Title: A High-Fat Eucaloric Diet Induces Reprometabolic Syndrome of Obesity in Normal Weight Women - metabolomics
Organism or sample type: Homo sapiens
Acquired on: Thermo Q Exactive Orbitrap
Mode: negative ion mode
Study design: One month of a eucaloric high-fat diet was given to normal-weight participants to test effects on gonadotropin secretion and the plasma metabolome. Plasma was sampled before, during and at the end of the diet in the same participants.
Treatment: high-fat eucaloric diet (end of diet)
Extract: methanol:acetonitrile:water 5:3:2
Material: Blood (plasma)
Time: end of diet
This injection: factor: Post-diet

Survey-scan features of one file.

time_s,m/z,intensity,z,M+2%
99,486.866,3.0e4,-,-
99,452.902,3.0e4,-,-
99,484.908,2.6e4,-,-
99,181.976,2.5e4,-,-
99,500.882,2.4e4,-,-
99,212.961,2.3e4,-,-
99,572.882,2.2e4,-,-
99,394.899,2.1e4,-,-
100,196.946,3.2e5,-,-
100,294.924,2.5e5,-,-
100,348.896,1.8e5,-,-
100,304.927,1.1e5,-,-
100,334.917,1.1e5,-,-
100,250.955,1.1e5,-,-
100,392.902,9.6e4,-,-
100,402.904,8.0e4,-,-
100,388.889,7.9e4,-,-
100,350.891,7.2e4,-,-
100,446.873,7.1e4,-,-
100,240.952,5.7e4,-,-
100,182.967,5.6e4,-,-
100,432.858,5.5e4,-,-
100,324.914,5.3e4,-,-
100,364.908,5.0e4,-,-
100,372.915,4.9e4,-,-
100,432.894,4.5e4,-,-
100,454.861,4.5e4,-,-
100,310.938,4.4e4,-,-
100,370.899,4.1e4,-,-
100,522.848,4.1e4,-,-
100,500.845,4.0e4,-,-
100,484.850,3.8e4,-,-
100,296.923,3.7e4,-,-
100,568.811,3.3e4,-,-
100,498.866,3.2e4,-,-
100,470.892,3.2e4,-,-
100,438.886,3.0e4,-,-
100,462.847,2.5e4,-,-
100,380.883,2.1e4,-,-
100,378.886,9.1e4,-,-
100,310.898,6.5e4,-,-
100,418.879,5.9e4,-,-
100,554.796,4.6e4,-,-
100,434.852,2.9e4,-,-
100,516.819,2.4e4,-,-
100,500.824,2.3e4,-,-
100,129.975,2.3e4,-,-
100,142.025,1.6e4,-,-
101,280.909,2.6e5,-,-
101,236.939,1.8e5,-,-
101,76.987,1.5e5,-,-
101,320.901,1.5e5,-,-
101,218.963,1.3e5,-,-
101,168.951,1.2e5,-,-
101,364.870,1.1e5,-,-
101,212.921,1.1e5,-,-
101,336.875,1.0e5,-,-
101,296.883,9.3e4,-,-
101,404.863,7.8e4,-,-
101,226.936,6.8e4,-,-
101,470.834,6.5e4,-,-
101,402.847,6.2e4,-,-
101,266.929,5.8e4,-,-
101,486.809,4.5e4,-,-
101,158.969,4.3e4,-,-
101,420.837,3.8e4,-,-
101,332.901,3.8e4,-,-
101,448.832,3.2e4,-,-
101,416.863,3.1e4,-,-
101,472.850,3.0e4,-,-
101,366.867,2.9e4,-,-
101,570.770,2.8e4,-,-
101,198.945,2.4e4,-,-
101,215.044,2.2e4,-,-
101,254.912,2.2e4,-,-
101,158.006,2.1e4,-,-
101,442.840,1.8e4,-,-
101,118.013,1.6e4,-,-
101,100.963,2.1e5,-,-
101,252.914,1.5e5,-,-
101,144.953,1.3e5,-,-
101,318.885,1.0e5,-,-
101,302.912,7.0e4,-,-
101,192.957,6.8e4,-,-
101,229.059,6.0e4,-,-
101,386.873,5.8e4,-,-
101,268.888,4.7e4,-,-
101,248.940,4.4e4,-,-
101,266.872,4.3e4,-,-
101,200.889,3.9e4,-,-
101,118.930,3.6e4,-,-
101,330.891,3.4e4,-,-
101,352.849,2.5e4,-,-
101,184.925,2.5e4,-,-
101,346.865,2.2e4,-,-
101,306.865,2.0e4,-,-
101,102.961,1.9e4,-,-
101,243.075,1.9e4,-,-
102,250.898,1.5e5,-,-
102,334.860,7.1e4,-,-
102,264.914,3.9e4,-,-
102,290.891,3.9e4,-,-
102,358.878,2.2e4,-,-
102,314.917,2.1e4,-,-
102,252.896,2.0e4,-,-
102,178.941,3.6e5,-,-
102,216.898,4.7e4,-,-
102,284.886,3.9e4,-,-
102,246.929,3.2e4,-,-
102,180.939,3.1e4,-,-
102,340.880,3.1e4,-,-
102,262.904,3.1e4,-,-
102,268.912,2.7e4,-,-
102,324.907,2.6e4,-,-
102,179.941,2.1e4,-,-
102,294.875,2.1e4,-,-
102,234.924,2.0e5,-,-
102,195.102,8.7e4,-,-
102,277.049,7.0e4,-,-
102,167.107,5.8e4,-,-
102,222.903,4.7e4,-,-
102,323.054,4.5e4,-,-
102,345.036,4.3e4,-,-
102,274.917,3.8e4,-,-
102,329.062,3.0e4,-,-
102,288.875,1.8e4,-,-
102,194.936,1.7e4,-,-
103,200.923,1.2e5,-,-
103,261.075,1.0e5,-,-
103,256.920,9.1e4,-,-
103,206.929,8.5e4,-,-
103,307.080,6.0e4,-,-
103,119.041,5.3e4,-,-
103,211.097,4.3e4,-,-
103,166.936,3.6e4,-,-
103,257.066,3.3e4,-,-
103,220.887,2.8e4,-,-
103,160.948,2.7e4,-,-
103,255.088,2.6e4,-,-
103,72.968,1.4e4,-,-
103,261.135,1.2e5,-,-
103,229.144,9.7e4,-,-
103,270.935,3.1e4,-,-
103,130.086,2.6e4,-,-
103,182.009,2.4e4,-,-
103,220.944,1.6e4,-,-
103,144.029,1.6e4,-,-
103,185.154,1.2e4,-,-
104,159.102,1.4e5,-,-
104,116.958,4.7e4,-,-
104,117.018,2.7e4,-,-
104,124.014,2.7e4,-,-
104,99.027,2.1e4,-,-
104,149.060,3.9e5,-,-
104,134.046,2.0e5,-,-
104,127.014,4.7e4,-,-
104,88.987,2.7e4,-,-
104,171.102,3.6e5,1,-
104,178.066,1.2e5,-,-
104,169.086,9.1e4,-,-
104,126.030,7.7e4,-,-
104,150.946,7.3e4,-,-
104,141.029,7.0e4,-,-
104,84.019,4.6e4,-,-
104,73.039,4.3e4,-,-
104,73.015,3.4e4,-,-
104,170.056,3.3e4,-,-
104,278.901,3.0e4,-,-
104,132.029,2.5e4,-,-
105,72.008,2.1e5,-,-
105,111.019,2.0e5,-,-
105,243.160,2.0e5,-,-
105,140.045,1.6e5,-,-
105,241.038,1.2e5,-,-
105,127.112,1.1e5,-,-
105,293.052,1.0e5,-,-
105,129.029,1.0e5,-,-
105,245.139,9.3e4,-,-
105,227.129,9.0e4,-,-
105,541.267,8.9e4,-,-
105,315.182,7.9e4,-,-
105,309.026,7.9e4,-,-
105,169.061,6.4e4,-,-
105,234.976,4.9e4,-,-
105,219.077,4.8e4,-,-
105,221.958,4.2e4,-,-
105,168.041,4.1e4,-,-
105,96.019,4.0e4,-,-
105,215.129,3.9e4,-,-
105,182.056,3.9e4,-,-
105,281.031,3.9e4,-,-
105,192.077,3.7e4,-,-
105,213.113,3.2e4,-,-
105,347.003,3.2e4,-,-
105,257.925,3.2e4,-,-
105,137.054,3.2e4,-,-
105,187.097,3.1e4,-,-
105,76.003,2.7e4,-,-
105,156.040,2.6e4,-,-
105,167.045,2.6e4,-,-
105,130.050,2.3e4,-,-
105,225.064,3.9e5,-,-
105,107.024,3.1e5,-,-
105,299.071,2.3e5,-,-
105,287.044,1.9e5,-,-
105,108.019,1.7e5,-,-
105,539.250,1.5e5,-,-
105,262.621,1.4e5,-,-
105,139.050,1.3e5,-,-
105,154.061,1.2e5,-,-
105,185.074,1.2e5,-,-
105,241.092,1.2e5,-,-
105,247.137,9.8e4,-,-
105,101.034,9.6e4,-,-
105,151.050,9.2e4,-,-
105,116.049,7.8e4,-,-
105,96.968,7.6e4,-,-
105,94.028,6.3e4,-,-
105,265.057,6.1e4,-,-
105,137.046,6.1e4,-,-
105,256.156,6.0e4,-,-
105,339.058,5.5e4,-,-
105,164.071,4.3e4,-,-
105,84.021,3.8e4,-,-
105,126.018,3.6e4,-,-
105,112.003,3.3e4,-,-
105,162.030,3.0e4,-,-
105,207.942,3.0e4,-,-
105,140.034,2.6e4,-,-
105,93.027,2.2e4,-,-
106,228.160,2.7e5,-,-
106,241.145,2.0e5,-,-
106,119.024,1.0e5,-,-
106,132.922,9.1e4,-,-
106,210.913,8.2e4,-,-
106,65.997,7.9e4,-,-
106,239.129,7.4e4,-,-
106,179.071,7.1e4,-,-
106,183.102,7.0e4,-,-
106,120.019,5.1e4,-,-
106,235.064,4.8e4,-,-
106,249.080,4.5e4,-,-
106,177.967,3.8e4,-,-
106,176.046,3.6e4,-,-
106,269.140,3.3e4,-,-
106,194.057,3.2e4,-,-
106,66.008,3.1e4,-,-
106,191.019,2.9e4,-,-
106,94.003,2.6e4,-,-
106,145.097,3.5e5,1,-
106,171.047,2.9e5,1,15
106,125.034,2.8e5,-,-
106,131.081,2.1e5,-,-
106,121.039,2.1e5,-,-
106,95.979,1.9e5,-,-
106,159.113,1.9e5,-,-
106,141.127,1.6e5,-,-
106,152.046,1.3e5,-,-
106,179.057,1.2e5,-,-
106,160.051,9.2e4,-,-
106,143.045,8.8e4,-,-
106,112.039,8.2e4,-,-
106,138.030,7.9e4,-,-
106,135.055,7.7e4,-,-
106,152.938,6.1e4,-,-
106,272.884,5.8e4,-,-
106,151.061,5.5e4,-,-
106,202.073,5.4e4,-,-
106,164.964,5.4e4,-,-
106,243.909,5.1e4,-,-
106,303.669,5.0e4,-,-
106,195.085,4.7e4,-,-
106,150.961,4.6e4,-,-
106,235.974,4.3e4,-,-
106,191.057,4.2e4,-,-
106,117.066,4.2e4,-,-
106,253.145,4.0e4,-,-
106,124.039,3.8e4,-,-
106,153.066,3.6e4,-,-
106,178.933,3.6e4,-,-
106,160.938,3.5e4,-,-
106,256.927,3.1e4,-,-
106,89.013,3.1e4,-,-
106,190.062,3.0e4,-,-
106,197.903,2.8e4,-,-
106,280.622,3.8e5,2,-
106,148.051,3.3e5,-,-
106,176.983,2.6e5,-,-
106,152.977,2.4e5,-,-
106,154.946,2.3e5,-,-
106,163.062,2.3e5,-,-
106,240.945,1.9e5,-,-
106,184.949,1.8e5,-,-
106,218.950,1.8e5,-,-
106,100.984,1.7e5,-,-
106,141.091,1.5e5,-,-
106,261.153,1.4e5,-,-
106,174.954,1.4e5,-,-
106,194.940,1.3e5,-,-
106,96.976,1.2e5,-,-
106,190.954,1.2e5,-,-
106,263.129,1.2e5,-,-
106,156.954,1.1e5,-,-
106,98.035,1.0e5,-,-
106,177.077,8.2e4,-,-
106,254.961,8.1e4,-,-
106,163.967,8.0e4,-,-
106,161.046,7.9e4,-,-
106,112.050,6.2e4,-,-
106,201.113,6.1e4,-,-
106,204.913,5.1e4,-,-
106,189.058,4.9e4,-,-
106,67.029,4.9e4,-,-
106,206.944,4.8e4,-,-
106,174.066,4.6e4,-,-
106,79.029,4.6e4,-,-
106,158.126,4.4e4,-,-
106,172.062,4.0e4,-,-
106,169.123,3.8e4,-,-
106,90.008,3.8e4,-,-
106,142.040,3.8e4,-,-
106,94.040,3.7e4,-,-
106,156.102,3.7e4,-,-
106,283.155,3.5e4,-,-
106,204.970,3.2e4,-,-
106,244.971,3.2e4,-,-
106,132.019,3.1e4,-,-
106,96.983,3.1e4,-,-
106,122.966,3.0e4,-,-
106,167.057,3.0e4,-,-
106,214.939,2.9e4,-,-
106,126.066,2.8e4,-,-
107,145.051,2.9e5,-,-
107,298.943,2.8e5,-,-
107,240.161,9.7e4,-,-
107,512.269,8.9e4,-,-
107,237.062,8.1e4,-,-
107,253.057,7.6e4,-,-
107,125.071,7.2e4,-,-
107,141.985,5.8e4,-,-
107,178.902,5.6e4,-,-
107,232.979,5.6e4,-,-
107,178.962,5.4e4,-,-
107,113.071,5.1e4,-,-
107,197.118,4.4e4,-,-
107,168.077,4.1e4,-,-
107,126.055,3.9e4,-,-
107,191.093,3.3e4,-,-
107,228.932,3.3e4,-,-
107,104.953,2.7e4,-,-
107,115.029,2.7e4,-,-
107,188.057,2.6e4,-,-
107,186.055,3.0e5,-,-
107,464.302,3.0e5,1,-
107,437.055,2.9e5,-,-
107,229.087,1.7e5,-,-
107,173.957,1.6e5,-,-
107,169.065,1.2e5,-,-
107,142.065,1.2e5,-,-
107,275.169,1.1e5,-,-
107,244.908,1.0e5,-,-
107,245.130,9.5e4,-,-
107,283.192,8.9e4,-,-
107,230.955,8.5e4,-,-
107,257.176,7.3e4,-,-
107,514.285,6.8e4,-,-
107,117.054,6.7e4,-,-
107,299.063,6.6e4,-,-
107,211.134,6.1e4,-,-
107,232.925,6.0e4,-,-
107,158.037,5.6e4,-,-
107,297.075,5.4e4,-,-
107,251.096,5.2e4,-,-
107,205.073,5.1e4,-,-
107,313.078,3.6e4,-,-
107,188.939,3.4e4,-,-
107,194.876,3.4e4,-,-
107,262.928,3.0e4,-,-
107,258.943,3.0e4,-,-
107,165.091,3.0e5,-,-
107,199.133,2.8e5,-,-
107,167.019,1.4e5,-,-
107,446.292,6.9e4,-,-
107,333.211,6.5e4,-,-
107,235.046,5.9e4,-,-
107,197.154,5.0e4,-,-
107,183.138,4.8e4,-,-
107,117.045,3.5e4,-,-
107,200.104,3.3e4,-,-
107,126.904,2.6e4,-,-
108,76.968,2.6e5,-,-
108,397.206,1.8e5,-,-
108,498.290,2.0e5,1,-
108,227.041,1.8e5,-,-
108,215.165,1.5e5,-,-
108,213.025,1.3e5,-,-
108,282.208,1.2e5,-,-
108,362.970,1.1e5,-,-
108,289.185,9.5e4,-,-
108,294.620,8.7e4,-,-
